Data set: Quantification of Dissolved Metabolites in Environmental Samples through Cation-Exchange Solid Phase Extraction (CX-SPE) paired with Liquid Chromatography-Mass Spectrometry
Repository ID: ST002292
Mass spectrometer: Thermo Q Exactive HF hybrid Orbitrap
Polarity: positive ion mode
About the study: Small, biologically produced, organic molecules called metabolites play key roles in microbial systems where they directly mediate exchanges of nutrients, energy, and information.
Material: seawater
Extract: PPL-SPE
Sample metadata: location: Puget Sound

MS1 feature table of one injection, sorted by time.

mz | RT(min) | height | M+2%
217.107 | 3.26 | 2.4e4 | -
302.138 | 3.26 | 2.3e4 | -
300.144 | 3.26 | 2.1e4 | -
85.040 | 3.26 | 1.6e4 | -
275.277 | 3.27 | 3.5e4 | -
195.088 | 3.27 | 2.4e4 | -
170.081 | 3.27 | 2.3e4 | -
150.077 | 3.27 | 2.3e4 | -
256.263 | 3.27 | 2.3e4 | -
298.176 | 3.27 | 2.1e4 | -
251.102 | 3.27 | 2.1e4 | -
100.051 | 3.27 | 1.8e4 | -
141.102 | 3.27 | 1.8e4 | -
184.108 | 3.27 | 1.6e4 | -
506.205 | 3.27 | 1.5e4 | -
95.024 | 3.29 | 1.2e5 | -
264.196 | 3.29 | 2.0e4 | -
259.165 | 3.29 | 1.7e4 | -
326.160 | 3.29 | 1.7e4 | -
252.123 | 3.30 | 2.6e4 | -
82.945 | 3.30 | 2.1e4 | -
67.030 | 3.32 | 2.3e4 | -
166.050 | 3.33 | 2.3e4 | -
286.201 | 3.33 | 1.9e4 | -
180.159 | 3.37 | 2.8e4 | -
289.139 | 3.37 | 2.5e4 | -
438.178 | 3.37 | 2.2e4 | -
297.145 | 3.37 | 2.0e4 | -
194.129 | 3.38 | 1.9e4 | -
155.087 | 3.38 | 1.9e4 | -
236.081 | 3.40 | 3.0e4 | -
227.251 | 3.40 | 2.1e4 | -
150.091 | 3.40 | 1.7e4 | -
150.112 | 3.41 | 4.7e4 | -
142.097 | 3.41 | 3.0e4 | -
223.108 | 3.41 | 2.7e4 | -
540.535 | 3.41 | 2.4e4 | -
135.102 | 3.41 | 2.0e4 | -
185.092 | 3.41 | 1.8e4 | -
133.063 | 3.43 | 5.0e4 | -
505.984 | 3.43 | 2.8e4 | -
503.986 | 3.43 | 2.5e4 | -
109.101 | 3.43 | 2.4e4 | -
207.113 | 3.43 | 2.2e4 | -
120.056 | 3.43 | 2.1e4 | -
436.342 | 3.43 | 2.1e4 | -
358.233 | 3.43 | 2.0e4 | -
269.034 | 3.44 | 1.1e5 | -
282.030 | 3.44 | 6.9e4 | -
164.107 | 3.44 | 2.6e4 | -
524.216 | 3.44 | 2.5e4 | -
318.155 | 3.44 | 2.5e4 | -
243.134 | 3.44 | 2.5e4 | -
137.082 | 3.44 | 1.9e4 | -
140.107 | 3.44 | 1.8e4 | -
188.092 | 3.44 | 1.8e4 | -
325.139 | 3.46 | 2.1e4 | -
289.176 | 3.46 | 1.6e4 | -
127.061 | 3.46 | 1.6e4 | -
91.042 | 3.47 | 2.7e4 | -
240.142 | 3.47 | 2.2e4 | -
115.050 | 3.49 | 1.8e4 | -
493.327 | 3.49 | 1.8e4 | -
144.138 | 3.51 | 7.0e4 | -
168.065 | 3.51 | 3.6e4 | -
261.144 | 3.51 | 2.3e4 | -
176.092 | 3.51 | 2.2e4 | -
207.124 | 3.51 | 2.1e4 | -
245.113 | 3.51 | 2.1e4 | -
391.189 | 3.51 | 1.9e4 | -
352.321 | 3.51 | 1.9e4 | -
121.076 | 3.51 | 1.8e4 | -
119.086 | 3.52 | 2.6e4 | -
150.055 | 3.52 | 2.6e4 | -
293.149 | 3.52 | 2.2e4 | -
140.986 | 3.52 | 2.0e4 | -
479.118 | 3.54 | 9.0e4 | -
97.084 | 3.54 | 3.0e4 | -
224.100 | 3.54 | 2.7e4 | -
252.048 | 3.54 | 2.5e4 | -
410.374 | 3.54 | 2.4e4 | -
288.144 | 3.54 | 2.2e4 | -
217.118 | 3.54 | 2.0e4 | -
247.166 | 3.54 | 1.9e4 | -
238.108 | 3.54 | 1.9e4 | -
620.942 | 3.54 | 1.9e4 | -
384.978 | 3.54 | 1.8e4 | -
251.985 | 3.54 | 1.8e4 | -
151.032 | 3.54 | 1.8e4 | -
170.100 | 3.55 | 1.0e5 | -
139.988 | 3.55 | 3.4e4 | -
411.260 | 3.55 | 2.5e4 | -
251.223 | 3.55 | 2.4e4 | -
371.229 | 3.55 | 1.8e4 | -
227.102 | 3.55 | 1.8e4 | -
158.118 | 3.55 | 1.7e4 | -
164.070 | 3.55 | 1.6e4 | -
158.096 | 3.57 | 2.7e4 | -
127.050 | 3.57 | 1.8e4 | -
102.055 | 3.57 | 1.5e4 | -
279.159 | 3.58 | 2.0e4 | -
182.118 | 3.58 | 1.8e4 | -
355.102 | 3.60 | 2.6e4 | -
149.013 | 3.60 | 2.0e4 | -
464.993 | 3.60 | 1.9e4 | -
354.051 | 3.60 | 1.7e4 | -
153.077 | 3.62 | 4.9e4 | -
246.054 | 3.62 | 3.0e4 | -
227.247 | 3.62 | 2.2e4 | -
313.143 | 3.62 | 2.0e4 | -
111.081 | 3.62 | 1.9e4 | -
278.138 | 3.62 | 1.8e4 | -
214.180 | 3.62 | 1.7e4 | -
265.118 | 3.63 | 2.5e4 | -
214.126 | 3.63 | 2.5e4 | -
89.060 | 3.63 | 2.3e4 | -
358.234 | 3.63 | 2.0e4 | -
212.164 | 3.63 | 1.8e4 | -
178.986 | 3.63 | 1.7e4 | -
255.134 | 3.63 | 1.7e4 | -
172.091 | 3.65 | 1.1e5 | -
154.080 | 3.66 | 8.5e4 | -
254.160 | 3.66 | 7.8e4 | -
226.128 | 3.66 | 4.3e4 | -
298.176 | 3.66 | 1.9e4 | -
422.202 | 3.66 | 1.8e4 | -
209.102 | 3.68 | 1.1e5 | -
220.169 | 3.69 | 2.2e4 | -
663.453 | 3.69 | 1.9e4 | -
124.112 | 3.71 | 2.6e4 | -
61.048 | 3.71 | 2.1e4 | -
218.211 | 3.71 | 1.8e4 | -
174.112 | 3.71 | 1.7e4 | -
173.100 | 3.73 | 8.1e4 | -
170.081 | 3.73 | 4.6e4 | -
174.106 | 3.73 | 2.5e4 | -
388.196 | 3.73 | 2.3e4 | -
506.205 | 3.73 | 2.0e4 | -
295.129 | 3.73 | 1.8e4 | -
100.051 | 3.73 | 1.5e4 | -
460.269 | 3.74 | 4.9e4 | -
195.076 | 3.74 | 2.4e4 | -
318.170 | 3.74 | 2.4e4 | -
398.264 | 3.74 | 2.0e4 | -
283.129 | 3.74 | 1.9e4 | -
344.228 | 3.74 | 1.8e4 | -
188.092 | 3.74 | 1.7e4 | -
312.144 | 3.74 | 1.5e4 | -
180.088 | 3.76 | 5.2e4 | -
175.098 | 3.77 | 2.5e4 | -
126.055 | 3.77 | 2.5e4 | -
247.166 | 3.77 | 2.3e4 | -
291.134 | 3.77 | 2.2e4 | -
178.072 | 3.77 | 2.0e4 | -
194.129 | 3.77 | 1.9e4 | -
300.144 | 3.77 | 1.8e4 | -
439.211 | 3.79 | 1.8e4 | -
208.170 | 3.80 | 3.0e4 | -
209.092 | 3.80 | 2.5e4 | -
67.030 | 3.80 | 2.1e4 | -
188.037 | 3.80 | 1.8e4 | -
216.066 | 3.80 | 1.8e4 | -
310.128 | 3.80 | 1.6e4 | -
85.040 | 3.82 | 1.8e4 | -
318.300 | 3.82 | 1.8e4 | -
135.066 | 3.82 | 1.8e4 | -
82.945 | 3.82 | 1.6e4 | -
220.118 | 3.83 | 3.6e4 | -
170.045 | 3.83 | 2.6e4 | -
540.535 | 3.83 | 2.5e4 | -
154.050 | 3.83 | 1.9e4 | -
131.081 | 3.83 | 1.8e4 | -
126.077 | 3.85 | 3.3e4 | -
279.134 | 3.85 | 2.7e4 | -
240.123 | 3.85 | 2.5e4 | -
128.954 | 3.87 | 1.0e5 | -
246.170 | 3.87 | 5.1e4 | -
146.060 | 3.87 | 2.4e4 | -
161.096 | 3.87 | 2.4e4 | -
245.078 | 3.87 | 2.2e4 | -
280.121 | 3.87 | 2.1e4 | -
366.211 | 3.87 | 2.1e4 | -
386.181 | 3.87 | 1.9e4 | -
325.139 | 3.87 | 1.9e4 | -
212.258 | 3.87 | 1.8e4 | -
326.159 | 3.87 | 1.7e4 | -
116.071 | 3.88 | 9.3e4 | -
110.097 | 3.88 | 6.0e4 | -
214.180 | 3.88 | 3.3e4 | -
294.133 | 3.88 | 2.7e4 | -
140.107 | 3.88 | 2.4e4 | -
151.032 | 3.88 | 2.1e4 | -
314.179 | 3.88 | 2.0e4 | -
436.342 | 3.88 | 2.0e4 | -
200.128 | 3.88 | 2.0e4 | -
493.327 | 3.88 | 1.9e4 | -
400.197 | 3.88 | 1.6e4 | -
196.133 | 3.90 | 2.8e4 | -
186.149 | 3.90 | 2.6e4 | -
152.107 | 3.90 | 2.6e4 | -
